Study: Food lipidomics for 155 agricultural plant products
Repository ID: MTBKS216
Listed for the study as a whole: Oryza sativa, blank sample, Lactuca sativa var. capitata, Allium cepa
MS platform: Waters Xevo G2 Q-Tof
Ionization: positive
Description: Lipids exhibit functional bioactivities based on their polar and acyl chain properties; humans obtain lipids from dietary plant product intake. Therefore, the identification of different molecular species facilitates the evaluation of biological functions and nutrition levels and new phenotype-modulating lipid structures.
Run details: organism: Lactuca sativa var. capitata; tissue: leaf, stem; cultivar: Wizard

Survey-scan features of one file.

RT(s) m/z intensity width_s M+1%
3 146.981 5.3e2 4 -
4 147.932 6.3e2 3 -
4 149.932 6.8e2 8 -
4 144.983 8.6e2 3 -
5 118.081 3.8e2 2 -
5 149.929 8.7e2 5 -
6 171.147 3.8e2 1 -
6 182.988 3.1e2 5 -
6 188.958 8.5e2 8 -
6 197.001 5.8e2 4 -
7 197.005 5.2e2 4 -
7 170.129 4.9e2 3 -
8 391.272 7.8e2 2 -
8 144.980 9.7e2 4 -
8 182.984 5.1e2 5 -
10 131.106 3.2e2 3 -
11 144.983 1.1e3 7 -
11 190.956 6.0e2 2 -
11 170.128 4.5e2 4 -
12 149.931 7.6e2 4 -
12 196.999 6.0e2 4 -
13 147.931 7.2e2 6 -
13 365.099 5.9e2 2 -
14 188.958 5.7e2 1 -
14 307.080 3.6e2 1 -
14 185.085 4.2e2 2 -
15 335.110 9.7e2 2 -
15 430.185 5.8e2 2 -
15 170.066 3.8e2 4 -
15 240.863 3.6e2 2 -
15 145.050 1.2e3 4 -
15 184.082 9.4e2 3 -
15 305.064 7.1e2 2 -
15 482.158 3.7e2 3 -
15 457.147 3.1e2 2 -
15 325.112 3.1e2 3 -
16 118.087 5.4e2 4 -
16 260.018 3.7e2 3 -
16 135.101 3.3e2 3 -
16 127.039 1.4e3 4 -
16 156.042 1.3e3 3 -
16 104.106 8.6e2 4 -
16 221.026 4.9e2 2 -
16 249.037 4.7e2 3 -
16 387.139 4.1e2 2 -
16 238.094 4.1e2 2 -
16 143.081 3.4e2 2 -
16 213.110 3.1e2 2 -
16 170.132 3.0e2 6 -
16 180.087 1.4e3 4 16
16 425.163 8.4e2 3 -
16 118.083 7.2e2 2 -
16 220.031 6.8e2 2 -
16 122.924 4.8e2 3 -
16 171.138 3.9e2 2 -
16 130.050 3.7e2 4 -
16 163.061 6.6e2 4 -
16 293.052 6.2e2 2 -
16 193.085 4.1e2 6 -
16 176.008 4.1e2 2 -
16 303.074 3.4e2 2 -
17 130.158 1.3e3 4 13
17 235.153 7.6e2 2 -
17 195.123 6.2e2 2 -
17 182.192 5.2e2 5 -
17 193.080 4.0e2 3 -
17 431.130 3.2e2 3 -
17 445.200 6.1e2 2 -
17 277.106 5.4e2 2 -
17 233.075 5.3e2 2 -
17 217.072 5.1e2 3 -
17 371.137 4.2e2 2 -
17 221.023 4.0e2 2 -
17 207.135 3.8e2 2 -
17 415.121 3.2e2 2 -
17 132.101 3.0e2 4 -
17 189.096 3.3e2 3 -
17 235.157 7.6e2 2 -
17 138.051 6.8e2 1 -
17 265.140 6.2e2 2 -
17 277.065 5.4e2 3 -
17 238.084 5.4e2 3 -
17 190.097 4.8e2 2 -
17 183.098 4.2e2 2 -
17 241.093 3.5e2 2 -
17 183.186 3.1e2 2 -
18 195.126 6.9e2 2 -
18 211.131 4.6e2 3 -
18 157.084 4.1e2 5 -
18 301.106 5.6e2 4 -
18 427.172 4.5e2 2 -
18 279.088 4.2e2 2 -
18 173.079 3.8e2 2 -
18 189.038 1.0e3 4 -
18 319.116 9.3e2 2 -
18 259.099 5.2e2 3 -
18 439.116 4.0e2 3 -
18 150.056 3.5e2 3 -
19 275.074 1.5e3 3 -
19 200.070 9.8e2 2 -
19 263.017 8.0e2 4 -
19 319.108 7.0e2 4 -
19 209.140 6.7e2 2 -
19 417.127 6.0e2 4 -
19 170.129 5.5e2 2 -
19 243.043 4.5e2 2 -
19 249.099 4.4e2 1 -
19 239.125 3.9e2 3 -
19 151.098 3.4e2 4 -
19 169.083 3.2e2 2 -
19 117.089 3.2e2 2 -
19 621.149 8.5e2 2 55
19 417.170 7.7e2 3 -
19 301.099 6.1e2 3 -
19 196.996 5.5e2 3 -
19 413.158 4.9e2 3 -
19 169.087 4.2e2 3 -
19 166.086 3.6e2 3 -
19 289.088 3.6e2 2 -
19 365.112 5.6e2 2 -
19 211.135 5.4e2 2 -
19 217.069 5.3e2 3 -
19 395.130 3.6e2 1 -
19 487.189 3.2e2 3 -
19 268.105 7.2e2 2 -
19 259.096 5.0e2 4 -
19 167.108 4.2e2 3 -
19 209.079 3.3e2 3 -
19 137.098 3.0e2 3 -
20 621.137 1.3e3 3 -
20 489.206 6.6e2 3 22
20 207.164 6.0e2 2 -
20 265.142 4.9e2 2 -
20 183.104 3.1e2 3 -
20 155.107 9.7e2 3 -
20 191.141 6.9e2 3 -
20 445.205 6.8e2 2 -
20 172.133 4.9e2 4 -
20 163.130 3.6e2 3 -
20 263.127 3.3e2 4 -
20 298.094 3.0e2 2 -
20 247.132 9.2e2 2 -
20 163.109 6.7e2 1 -
20 181.124 6.4e2 2 -
20 170.124 5.6e2 1 -
20 213.118 3.3e2 2 -
20 167.101 3.2e2 2 -
20 268.099 3.1e2 2 -
20 241.139 4.9e2 2 -
20 189.034 3.5e2 2 -
20 223.130 3.4e2 3 -
20 227.188 3.0e2 2 -
21 416.173 8.5e2 1 -
21 165.100 6.7e2 2 -
21 215.167 5.9e2 1 -
21 212.167 5.4e2 2 -
21 179.144 1.0e3 4 -
21 144.983 3.4e2 4 -
21 171.148 1.2e3 2 -
21 197.153 1.1e3 6 -
21 327.207 7.4e2 3 -
21 271.187 5.5e2 2 -
21 203.056 5.3e2 2 -
21 163.112 4.5e2 2 -
21 214.179 3.9e2 2 -
21 293.201 3.5e2 1 -
21 209.152 3.4e2 2 -
21 255.156 3.1e2 3 -
21 477.146 5.8e2 2 -
21 208.137 5.3e2 3 -
21 153.088 3.3e2 4 -
22 208.133 6.2e2 5 -
22 227.160 6.0e2 2 -
22 327.215 5.0e2 2 -
22 239.160 4.3e2 3 -
22 226.147 7.6e2 5 -
22 221.152 6.1e2 2 -
22 200.063 4.7e2 1 -
22 273.189 4.4e2 3 -
22 118.087 4.3e2 3 -
22 155.974 3.6e2 6 -
22 182.984 5.4e2 2 -
22 207.158 4.1e2 5 -
22 163.133 3.9e2 2 -
22 144.979 3.6e2 4 -
22 193.123 3.6e2 2 -
22 241.144 3.0e2 2 -
22 225.140 1.3e3 2 -
22 149.930 5.3e2 5 -
22 233.151 3.6e2 2 -
22 198.156 3.6e2 3 -
23 170.119 4.9e2 2 -
24 237.146 5.1e2 3 -
24 214.183 4.5e2 2 -
24 227.181 3.6e2 3 -
24 242.085 7.8e2 2 -
24 197.118 5.2e2 1 -
24 275.195 3.7e2 4 -
24 391.290 3.2e2 1 -
24 208.128 3.1e2 3 -
